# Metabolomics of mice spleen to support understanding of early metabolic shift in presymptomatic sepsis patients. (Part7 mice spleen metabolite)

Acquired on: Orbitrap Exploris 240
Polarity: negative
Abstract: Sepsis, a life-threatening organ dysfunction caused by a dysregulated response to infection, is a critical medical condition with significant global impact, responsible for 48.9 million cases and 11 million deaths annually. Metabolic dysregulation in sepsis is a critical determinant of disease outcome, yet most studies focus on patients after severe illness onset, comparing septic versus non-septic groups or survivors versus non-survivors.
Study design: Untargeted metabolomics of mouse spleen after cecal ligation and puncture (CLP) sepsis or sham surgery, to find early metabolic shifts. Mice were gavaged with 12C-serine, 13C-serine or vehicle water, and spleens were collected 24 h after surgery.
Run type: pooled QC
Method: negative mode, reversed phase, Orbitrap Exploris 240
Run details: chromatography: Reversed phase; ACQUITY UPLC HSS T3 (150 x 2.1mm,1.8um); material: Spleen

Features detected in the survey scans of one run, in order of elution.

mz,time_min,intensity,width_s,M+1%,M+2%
312.903,1.02,2.3e5,3,-,-
418.891,1.02,2.1e5,3,28,30
314.900,1.02,1.6e5,2,-,-
275.906,1.02,1.5e5,4,-,-
178.949,1.02,1.4e5,4,-,-
289.949,1.02,1.4e5,3,25,27
116.986,1.02,1.2e5,3,-,-
516.897,1.02,1.2e5,3,-,-
532.874,1.02,1.1e5,3,31,47
115.990,1.02,1.1e5,3,-,-
154.933,1.02,1.0e5,3,-,-
110.943,1.02,9.9e4,2,-,-
102.989,1.02,9.6e4,3,-,-
144.904,1.02,9.1e4,3,-,-
146.901,1.02,8.9e4,3,-,-
276.876,1.02,8.6e4,4,-,-
273.193,1.02,8.4e4,3,-,-
260.919,1.02,8.1e4,3,-,-
548.849,1.02,7.8e4,3,28,50
312.917,1.02,7.7e4,3,-,-
340.946,1.02,7.6e4,3,35,-
244.964,1.02,7.1e4,3,-,-
317.886,1.02,7.1e4,3,21,-
517.899,1.02,6.7e4,3,-,-
276.915,1.02,6.6e4,3,-,-
262.930,1.02,6.4e4,3,-,-
188.894,1.02,6.2e4,3,-,-
274.879,1.02,6.2e4,3,-,-
327.877,1.02,6.1e4,2,-,-
518.896,1.02,6.1e4,3,-,-
100.914,1.02,6.0e4,3,-,-
302.914,1.02,5.9e4,3,-,-
136.872,1.03,2.1e5,3,-,-
134.875,1.03,1.6e5,3,-,-
180.862,1.03,9.2e4,3,-,-
178.865,1.03,7.0e4,4,-,-
138.869,1.03,6.3e4,3,-,-
566.625,1.03,5.8e4,3,43,-
625.187,1.05,3.3e5,3,24,-
134.988,1.05,1.7e5,3,-,-
282.157,1.06,9.9e4,3,-,-
226.966,1.06,6.1e4,3,-,-
178.880,1.07,3.1e5,3,-,-
130.958,1.08,4.8e5,3,-,-
342.984,1.08,2.8e5,3,-,-
248.918,1.08,2.7e5,2,-,-
216.928,1.08,2.4e5,3,-,-
327.010,1.08,1.9e5,3,-,-
198.918,1.08,1.6e5,3,-,-
384.851,1.08,1.2e5,3,-,-
426.839,1.08,1.0e5,2,-,-
98.974,1.08,9.3e4,3,-,-
146.946,1.08,7.2e4,2,-,-
192.929,1.08,5.8e4,3,-,-
118.931,1.10,3.6e5,2,-,-
202.120,1.10,3.0e5,3,-,-
176.936,1.10,2.7e5,3,-,-
194.946,1.10,1.8e5,3,-,-
291.121,1.11,4.0e5,2,-,-
258.039,1.11,3.5e5,4,-,-
289.033,1.11,3.0e5,3,-,-
237.989,1.11,1.8e5,3,-,-
273.038,1.11,1.3e5,4,-,-
301.200,1.11,8.1e4,3,-,-
260.125,1.12,4.6e5,4,-,-
229.012,1.12,3.0e5,4,-,-
239.017,1.12,1.8e5,3,-,-
171.006,1.12,1.6e5,4,-,-
244.963,1.12,1.3e5,3,-,-
201.071,1.12,1.2e5,5,-,-
138.860,1.12,9.0e4,7,-,-
168.991,1.12,9.0e4,5,-,-
136.910,1.12,7.5e4,3,-,-
203.074,1.12,7.0e4,4,-,-
113.036,1.13,3.8e5,3,-,-
163.847,1.13,3.4e5,3,-,-
161.850,1.13,3.3e5,3,-,-
179.056,1.13,3.3e5,4,-,-
209.834,1.13,3.1e5,3,-,-
255.822,1.13,2.6e5,3,-,-
125.007,1.13,2.5e5,3,-,-
114.020,1.13,2.3e5,3,-,-
257.819,1.13,2.2e5,2,-,-
221.984,1.13,2.2e5,2,-,-
127.870,1.13,1.6e5,3,-,-
99.009,1.13,1.2e5,4,-,-
146.046,1.13,9.2e4,2,-,-
223.932,1.13,8.8e4,3,-,-
71.014,1.13,8.7e4,4,-,-
432.088,1.14,4.0e5,2,-,-
273.157,1.14,3.9e5,3,-,-
193.035,1.14,3.3e5,4,-,-
87.009,1.14,2.9e5,5,-,-
115.004,1.14,2.6e5,4,-,-
79.957,1.14,2.5e5,3,-,-
209.030,1.14,1.7e5,4,-,-
178.815,1.14,1.5e5,3,-,-
310.941,1.14,1.2e5,3,-,-
176.817,1.14,1.1e5,3,-,-
215.868,1.14,1.0e5,4,-,-
